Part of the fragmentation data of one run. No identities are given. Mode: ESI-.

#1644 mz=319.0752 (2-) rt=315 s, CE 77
80.9650;10000
59.0135;7627
85.0293;7412
79.9571;7129
151.0399;4917
96.9600;3066
148.0405;3030
225.0766;3010
123.0452;2428
114.0561;2356
111.0087;2312
197.0452;2223
121.0295;2117
71.0135;2096
61.9880;2021
158.0816;1921
182.0221;1833
153.0558;1804
146.0817;1577
83.0137;1447
130.0872;1289
165.0549;1226
123.0086;1124
73.0292;1028
72.9928;1018
87.0086;968
138.0324;952
108.0455;941
166.0628;922
95.0137;919
75.0084;900
129.0191;895
88.0402;883
125.0239;883
71.0499;870
74.0244;848

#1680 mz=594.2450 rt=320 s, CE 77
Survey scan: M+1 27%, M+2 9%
514.2837;10000
79.9571;5869
515.2870;3472
80.9650;1616
124.0073;1096
106.9807;810
114.0558;500
96.9599;480
92.0658;408

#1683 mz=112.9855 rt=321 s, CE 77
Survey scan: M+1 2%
68.9954;10000

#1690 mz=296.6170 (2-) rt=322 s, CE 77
96.9600;10000
79.9571;5640
296.6168;3665
496.2737;2034
282.0170;1102
124.0073;725
80.9650;710
497.2773;648
107.0501;602
253.1225;571
106.9807;539
124.0404;492
130.0871;478
98.9557;412

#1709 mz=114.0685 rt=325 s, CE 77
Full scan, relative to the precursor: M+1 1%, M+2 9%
68.9954;10000

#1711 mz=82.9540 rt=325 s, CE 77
82.9540;10000
66.9589;1694

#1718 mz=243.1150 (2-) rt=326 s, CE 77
96.9599;10000
243.1145;5298
79.9571;2947
95.9521;1542
345.1375;1296
87.0086;1127
59.0135;667
130.0872;649
80.9650;574
389.2690;456
98.9557;418

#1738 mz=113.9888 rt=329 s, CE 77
68.9954;10000

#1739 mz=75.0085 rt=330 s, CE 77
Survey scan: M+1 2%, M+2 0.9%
75.0085;10000
59.9667;371
60.4606;363
67.8083;297

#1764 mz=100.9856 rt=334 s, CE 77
56.9954;10000
60.9927;7669

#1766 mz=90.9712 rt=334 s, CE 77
74.9905;10000
90.9712;6914
75.9619;5488
59.9669;3572
59.0134;1213
75.9900;698

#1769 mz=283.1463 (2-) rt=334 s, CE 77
283.1462;10000
437.2361;4590
79.9571;3347
95.9522;2825
96.9600;2479
438.2397;1384
116.0717;669
507.2788;518
303.1274;484
439.2367;458
268.0372;420
110.0246;403
80.9650;373
253.1445;279
220.0615;255
114.0560;253
489.2675;232
87.0085;224
130.0873;214
129.1033;211
59.0134;204
85.0293;200
74.0243;199
81.9529;190

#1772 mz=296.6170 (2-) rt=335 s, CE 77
96.9600;10000
79.9572;5425
296.6169;3301
282.0169;1899
496.2736;1766
80.9650;1056
130.0873;850
124.0403;753
107.0501;714
124.0072;643
253.1223;619
497.2773;607
106.9808;600
88.0403;424
94.0296;414

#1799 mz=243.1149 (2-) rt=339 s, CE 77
96.9600;10000
243.1144;4380
79.9572;2866
345.1377;1323
95.9522;1224
87.0087;1060
59.0135;771
71.0499;753
225.1128;665
80.9651;634
389.2691;555
98.9557;543
130.0872;494
207.1022;406

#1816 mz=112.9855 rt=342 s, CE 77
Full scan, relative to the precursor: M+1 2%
68.9954;10000

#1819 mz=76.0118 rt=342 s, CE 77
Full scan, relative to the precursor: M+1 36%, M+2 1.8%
59.9669;10000
76.0119;8284
55.0388;5711
55.7232;5587

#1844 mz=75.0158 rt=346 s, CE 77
59.5219;10000
67.5933;8352
52.9983;8072
51.8105;7707
57.2855;7567

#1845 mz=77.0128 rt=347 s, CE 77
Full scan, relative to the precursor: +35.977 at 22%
77.0126;10000
59.9669;8697

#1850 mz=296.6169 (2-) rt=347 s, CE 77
96.9600;10000
79.9571;5557
296.6168;3132
496.2733;1730
282.0170;1464
80.9650;1057
124.0404;949
130.0872;928
124.0074;707
107.0501;684
497.2757;575
106.9807;566
253.1221;543
494.2580;461
88.0403;439
98.9558;439
96.0454;436
85.0293;430
66.0345;422

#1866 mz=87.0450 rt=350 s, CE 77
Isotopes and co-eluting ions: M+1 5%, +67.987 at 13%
87.0450;10000
63.0372;248

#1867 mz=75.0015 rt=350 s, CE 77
56.4438;10000

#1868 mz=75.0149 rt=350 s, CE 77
75.0085;10000

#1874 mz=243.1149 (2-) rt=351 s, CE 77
96.9600;10000
243.1144;4810
79.9572;3069
87.0086;1702
345.1377;1433
95.9521;1199
59.0135;1161
225.1133;978
71.0499;829
80.9650;752
389.2692;578
207.1026;536
98.9559;479
120.0532;464
119.0500;421
85.0294;407

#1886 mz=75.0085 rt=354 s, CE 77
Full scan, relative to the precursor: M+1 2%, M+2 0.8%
75.0085;10000
64.0014;343
54.7183;301
62.6906;291
63.3336;286
54.3688;264

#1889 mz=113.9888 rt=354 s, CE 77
68.9954;10000

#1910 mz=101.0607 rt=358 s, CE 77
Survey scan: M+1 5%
101.0607;10000
56.9954;3228
60.9927;2241

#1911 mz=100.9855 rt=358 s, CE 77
56.9954;10000
60.9928;7669

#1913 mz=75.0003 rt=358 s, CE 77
56.5350;10000
64.8009;7356
59.9071;7193

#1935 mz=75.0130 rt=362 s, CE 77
57.1141;10000
52.9371;9548

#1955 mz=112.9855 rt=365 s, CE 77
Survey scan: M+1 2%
68.9954;10000
112.9855;403

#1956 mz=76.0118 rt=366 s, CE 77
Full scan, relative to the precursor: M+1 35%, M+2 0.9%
68.5091;10000
59.7418;9383
68.6280;9314
69.4359;9044
54.7380;8189

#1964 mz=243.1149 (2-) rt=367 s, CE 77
96.9600;10000
243.1144;5127
79.9572;3440
87.0086;2234
59.0134;1906
225.1129;1552
71.0500;1545
345.1377;1471
95.9521;1081
207.1023;969
80.9650;919
181.1229;657
389.2684;604
85.0294;599
83.0500;594
127.0401;576
199.1329;511
130.0872;467
119.0496;411
346.1384;404

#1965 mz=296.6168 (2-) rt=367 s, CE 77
96.9600;10000
79.9571;5728
296.6167;3589
496.2733;1925
80.9649;1215
282.0166;1103
124.0403;995
130.0872;969
94.0297;709
106.9807;703
124.0074;684
88.0403;676
85.0294;629
59.0134;547
98.9559;527
497.2745;483
114.0558;481
66.0346;447
96.0454;441
87.0085;433

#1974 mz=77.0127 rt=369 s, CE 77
77.0128;10000
59.9668;2197
69.1143;1104
52.4489;1026

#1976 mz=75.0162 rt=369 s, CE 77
62.4475;10000
66.1508;8650
62.3394;8054
60.6663;6504

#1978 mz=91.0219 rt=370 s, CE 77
74.9905;10000
75.9620;5215
59.9669;3926
91.0220;3069
59.0134;742
75.9901;606

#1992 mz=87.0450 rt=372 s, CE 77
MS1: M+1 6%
87.0450;10000
85.9994;338
87.0087;111

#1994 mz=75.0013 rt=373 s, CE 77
58.5904;10000
60.6681;8813

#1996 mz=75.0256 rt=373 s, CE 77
75.0085;10000

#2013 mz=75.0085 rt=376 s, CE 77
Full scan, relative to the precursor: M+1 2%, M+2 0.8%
75.0085;10000
56.6506;323

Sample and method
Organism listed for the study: Mus musculus
MS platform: Thermo Q Exactive Orbitrap
Preparation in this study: Stool homogenized in 50% acetonitrile, extracted with cold methanol containing labelled internal standards; 10 uL injected on HILIC (ZIC-pHILIC) LC-MS, Q Exactive Orbitrap, full scan with polarity switching, 85-1275 m/z; IDEOM processing.
Sample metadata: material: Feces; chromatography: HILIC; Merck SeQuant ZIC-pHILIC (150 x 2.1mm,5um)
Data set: Human to mouse microbiota transfer model demonstrates disease-modifying effects of the short-chain fatty acid biotherapy modified microbiota
